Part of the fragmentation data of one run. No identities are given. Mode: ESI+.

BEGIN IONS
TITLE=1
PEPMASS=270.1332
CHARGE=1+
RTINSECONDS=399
60.045 100
90.056 11
151.076 4
191.071 6
270.134 20
END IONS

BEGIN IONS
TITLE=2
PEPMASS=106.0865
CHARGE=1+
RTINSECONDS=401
58.066 82
88.077 8
89.084 12
106.087 100
END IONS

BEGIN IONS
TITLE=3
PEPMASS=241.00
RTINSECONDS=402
57.945 3
60.046 15
69.034 23
73.966 4
97.029 16
109.131 4
117.873 4
125.858 4
138.045 4
205.071 4
213.993 100
214.974 4
223.109 6
223.978 57
224.093 4
232.004 70
END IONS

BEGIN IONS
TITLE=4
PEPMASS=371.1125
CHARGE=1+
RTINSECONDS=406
103.040 13
159.102 18
177.113 17
265.087 10
279.065 21
283.099 3
289.050 4
293.082 20
294.087 3
295.097 10
303.066 14
307.098 17
311.093 9
320.068 4
321.076 41
322.081 5
325.108 9
335.093 22
339.087 14
353.103 38
354.106 3
371.114 100
END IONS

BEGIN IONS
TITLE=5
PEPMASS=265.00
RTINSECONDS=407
223.978 43
241.988 100
256.004 33
END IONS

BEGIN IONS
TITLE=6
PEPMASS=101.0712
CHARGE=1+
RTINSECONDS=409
59.061 100
60.045 6
101.072 5
END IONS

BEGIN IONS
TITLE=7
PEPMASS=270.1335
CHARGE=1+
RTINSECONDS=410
60.046 100
90.056 10
151.076 5
191.071 7
270.134 21
END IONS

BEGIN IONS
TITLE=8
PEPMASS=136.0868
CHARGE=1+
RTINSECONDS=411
68.050 4
82.053 5
95.061 100
96.064 4
109.076 4
119.061 4
136.087 43
END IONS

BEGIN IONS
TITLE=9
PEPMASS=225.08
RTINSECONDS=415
69.071 100
119.053 9
120.045 60
120.996 27
121.048 10
154.048 9
178.033 36
179.035 11
180.029 3
207.069 50
225.082 49
END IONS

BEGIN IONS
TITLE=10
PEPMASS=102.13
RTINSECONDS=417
58.066 8
59.061 39
60.045 2
60.065 2
72.082 2
74.061 2
74.097 12
84.082 11
102.129 100
END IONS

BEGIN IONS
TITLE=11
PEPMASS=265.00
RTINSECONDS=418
223.978 41
241.988 100
256.004 37
END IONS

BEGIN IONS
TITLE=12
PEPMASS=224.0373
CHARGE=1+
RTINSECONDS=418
58.996 1
69.071 22
105.001 2
119.053 2
120.045 42
120.996 6
154.048 2
178.033 30
207.069 11
224.038 100
END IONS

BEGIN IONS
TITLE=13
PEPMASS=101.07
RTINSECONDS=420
58.066 8
59.062 100
60.045 5
74.097 16
84.082 9
101.072 5
END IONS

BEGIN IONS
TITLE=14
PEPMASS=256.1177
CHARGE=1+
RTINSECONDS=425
60.046 100
90.056 13
137.060 4
177.055 4
256.119 38
END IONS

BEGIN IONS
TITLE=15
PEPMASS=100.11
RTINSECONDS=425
55.055 39
59.061 49
83.086 100
84.090 4
100.113 32
END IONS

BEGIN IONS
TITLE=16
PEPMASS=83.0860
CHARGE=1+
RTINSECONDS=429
53.003 6
53.040 4
55.055 100
83.086 17
END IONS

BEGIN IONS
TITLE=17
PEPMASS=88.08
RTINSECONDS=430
56.051 4
70.066 29
71.061 4
72.045 2
88.077 100
END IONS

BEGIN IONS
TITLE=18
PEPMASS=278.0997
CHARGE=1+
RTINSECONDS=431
57.071 1
107.968 1
149.024 21
190.220 1
278.101 100
END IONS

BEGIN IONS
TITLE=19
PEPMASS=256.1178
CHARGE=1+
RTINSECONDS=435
60.045 100
90.056 13
137.060 4
177.055 4
256.119 38
END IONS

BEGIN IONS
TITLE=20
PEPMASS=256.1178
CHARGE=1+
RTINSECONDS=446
60.046 100
90.056 12
177.055 4
238.108 4
256.118 39
END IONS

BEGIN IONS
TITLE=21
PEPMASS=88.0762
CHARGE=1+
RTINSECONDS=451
68.050 1
70.066 29
72.045 3
72.082 14
88.077 100
END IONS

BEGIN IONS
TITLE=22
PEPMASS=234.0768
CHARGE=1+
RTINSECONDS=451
88.023 5
112.074 17
120.066 5
123.944 3
144.993 100
234.078 99
END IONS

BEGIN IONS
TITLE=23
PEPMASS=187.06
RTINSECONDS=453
83.086 5
88.022 32
104.993 3
130.939 1
142.069 1
169.098 2
171.093 1
187.058 100
END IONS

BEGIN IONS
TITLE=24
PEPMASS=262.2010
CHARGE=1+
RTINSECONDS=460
52.982 1
104.993 13
106.087 1
116.054 1
125.951 1
133.018 2
149.024 2
157.100 1
177.044 5
188.088 1
220.078 2
221.034 16
239.044 4
244.192 7
262.202 100
END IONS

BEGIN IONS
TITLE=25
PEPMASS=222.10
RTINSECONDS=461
58.066 41
59.074 4
91.055 3
119.050 36
136.062 34
163.040 9
178.123 100
179.126 4
222.097 82
END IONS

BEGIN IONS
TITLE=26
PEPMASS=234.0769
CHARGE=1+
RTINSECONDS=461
88.023 4
90.004 3
112.074 25
144.994 96
234.077 100
END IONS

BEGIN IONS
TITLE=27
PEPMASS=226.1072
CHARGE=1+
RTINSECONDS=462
60.046 100
90.056 11
107.050 5
226.108 29
END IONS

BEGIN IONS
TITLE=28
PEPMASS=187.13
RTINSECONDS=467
83.087 13
88.022 91
104.993 8
142.069 5
187.127 100
END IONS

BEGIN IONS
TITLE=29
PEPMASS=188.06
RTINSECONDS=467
83.086 5
88.022 100
104.993 3
188.062 80
END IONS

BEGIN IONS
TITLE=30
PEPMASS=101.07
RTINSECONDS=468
55.055 8
58.066 8
59.061 100
60.045 7
74.061 8
74.097 14
83.086 10
101.072 7
END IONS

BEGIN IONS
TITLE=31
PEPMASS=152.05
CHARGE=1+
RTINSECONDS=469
58.066 15
59.074 20
78.028 2
92.048 2
134.060 3
152.048 100
END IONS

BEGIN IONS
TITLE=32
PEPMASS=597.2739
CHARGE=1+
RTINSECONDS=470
54.928 1
229.963 1
303.141 1
539.270 10
597.275 100
END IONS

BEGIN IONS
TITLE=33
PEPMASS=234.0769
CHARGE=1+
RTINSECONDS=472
90.047 2
112.074 21
144.994 77
147.041 2
234.078 100
END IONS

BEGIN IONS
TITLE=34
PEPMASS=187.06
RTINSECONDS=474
83.086 1
88.023 11
104.993 1
130.939 1
142.069 1
187.058 100
END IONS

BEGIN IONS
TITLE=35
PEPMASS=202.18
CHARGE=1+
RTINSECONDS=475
62.061 7
85.065 1
102.092 20
115.981 1
146.119 1
183.059 4
184.062 1
202.181 100
END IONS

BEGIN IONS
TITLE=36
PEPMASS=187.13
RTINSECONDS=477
83.086 13
88.022 95
104.993 6
130.939 7
187.127 100
END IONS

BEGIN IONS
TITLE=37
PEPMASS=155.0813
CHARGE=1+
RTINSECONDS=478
95.061 75
137.071 99
149.973 5
155.082 100
END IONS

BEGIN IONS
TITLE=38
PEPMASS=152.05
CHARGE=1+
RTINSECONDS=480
58.066 16
59.074 21
89.060 2
135.056 26
152.048 100
END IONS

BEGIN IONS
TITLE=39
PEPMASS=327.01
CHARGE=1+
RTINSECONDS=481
98.985 100
117.855 4
145.049 4
174.993 57
251.001 19
END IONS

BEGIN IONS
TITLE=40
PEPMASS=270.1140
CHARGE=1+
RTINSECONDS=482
57.071 3
60.045 100
65.011 3
86.041 34
90.056 17
103.055 6
104.052 85
116.052 8
199.932 4
212.096 6
212.881 4
234.094 6
252.103 5
270.116 77
END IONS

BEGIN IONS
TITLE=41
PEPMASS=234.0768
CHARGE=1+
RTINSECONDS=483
112.074 25
144.993 88
234.078 100
END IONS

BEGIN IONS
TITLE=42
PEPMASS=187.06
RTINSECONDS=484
83.086 5
88.022 41
104.993 3
130.939 3
187.058 100
END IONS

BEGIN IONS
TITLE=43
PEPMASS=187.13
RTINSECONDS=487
83.087 15
88.022 83
105.049 3
142.069 3
187.127 100
END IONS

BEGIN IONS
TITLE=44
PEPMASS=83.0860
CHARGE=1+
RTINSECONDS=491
53.003 7
55.055 100
83.086 20
END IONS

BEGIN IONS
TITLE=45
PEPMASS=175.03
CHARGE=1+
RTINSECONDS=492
98.985 27
128.101 5
129.022 24
129.105 92
157.017 77
175.027 100
END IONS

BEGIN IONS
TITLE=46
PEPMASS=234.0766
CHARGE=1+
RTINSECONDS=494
112.074 28
144.993 99
234.077 100
END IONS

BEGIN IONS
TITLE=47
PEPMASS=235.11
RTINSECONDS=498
57.071 1
68.891 1
112.074 5
144.994 20
146.989 2
173.914 1
179.107 1
184.790 1
235.108 100
END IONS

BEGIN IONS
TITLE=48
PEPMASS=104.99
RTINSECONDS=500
53.040 39
55.055 68
58.066 65
60.082 41
70.066 57
73.066 100
75.872 40
88.022 49
88.077 97
92.003 40
END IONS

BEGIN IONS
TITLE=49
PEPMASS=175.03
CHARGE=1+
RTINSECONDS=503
98.985 16
128.102 3
129.022 20
129.105 27
156.066 2
157.017 60
175.028 100
END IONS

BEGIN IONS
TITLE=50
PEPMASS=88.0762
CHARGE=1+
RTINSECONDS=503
70.066 26
72.045 3
72.082 16
88.077 100
END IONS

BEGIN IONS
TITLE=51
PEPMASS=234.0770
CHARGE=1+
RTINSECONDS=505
112.074 23
144.994 84
234.077 100
END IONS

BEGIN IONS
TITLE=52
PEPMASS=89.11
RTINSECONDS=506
70.066 29
71.069 4
72.045 18
72.082 100
END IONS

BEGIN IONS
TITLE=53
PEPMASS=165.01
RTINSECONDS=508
62.983 12
101.009 5
119.020 36
124.025 6
137.030 10
142.035 100
143.036 8
160.046 18
END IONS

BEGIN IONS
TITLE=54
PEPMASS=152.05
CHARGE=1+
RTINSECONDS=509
58.066 13
59.074 18
71.007 2
98.963 2
134.061 4
135.056 4
149.862 2
152.048 100
END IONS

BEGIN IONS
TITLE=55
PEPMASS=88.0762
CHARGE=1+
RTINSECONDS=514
70.066 27
71.069 1
72.045 5
72.082 16
88.077 100
END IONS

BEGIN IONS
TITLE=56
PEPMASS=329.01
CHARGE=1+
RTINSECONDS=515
98.985 100
104.993 16
165.014 22
174.993 26
176.990 19
247.005 19
251.000 5
252.997 14
END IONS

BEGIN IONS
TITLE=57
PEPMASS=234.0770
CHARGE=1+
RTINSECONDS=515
112.074 22
144.994 89
234.077 100
END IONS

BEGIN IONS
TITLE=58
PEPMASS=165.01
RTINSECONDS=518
62.983 12
101.009 5
119.020 34
124.025 9
137.030 12
142.035 100
143.037 8
160.046 23
END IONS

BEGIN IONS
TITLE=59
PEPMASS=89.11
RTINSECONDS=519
70.066 29
71.069 4
72.045 18
72.082 100
END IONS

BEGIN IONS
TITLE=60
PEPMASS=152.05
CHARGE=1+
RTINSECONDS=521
58.066 13
59.074 19
91.035 2
112.001 2
131.840 2
134.060 3
135.055 2
152.048 100
END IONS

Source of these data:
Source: Pseudomonas_sp
MS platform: Q Exactive
Preparation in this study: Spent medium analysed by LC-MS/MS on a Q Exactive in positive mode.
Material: spent medium
Treatment: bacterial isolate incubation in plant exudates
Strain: URHB0015
Method: Q Exactive, positive mode, LC-MS/MS
Project: Avena isolates exudates uptake
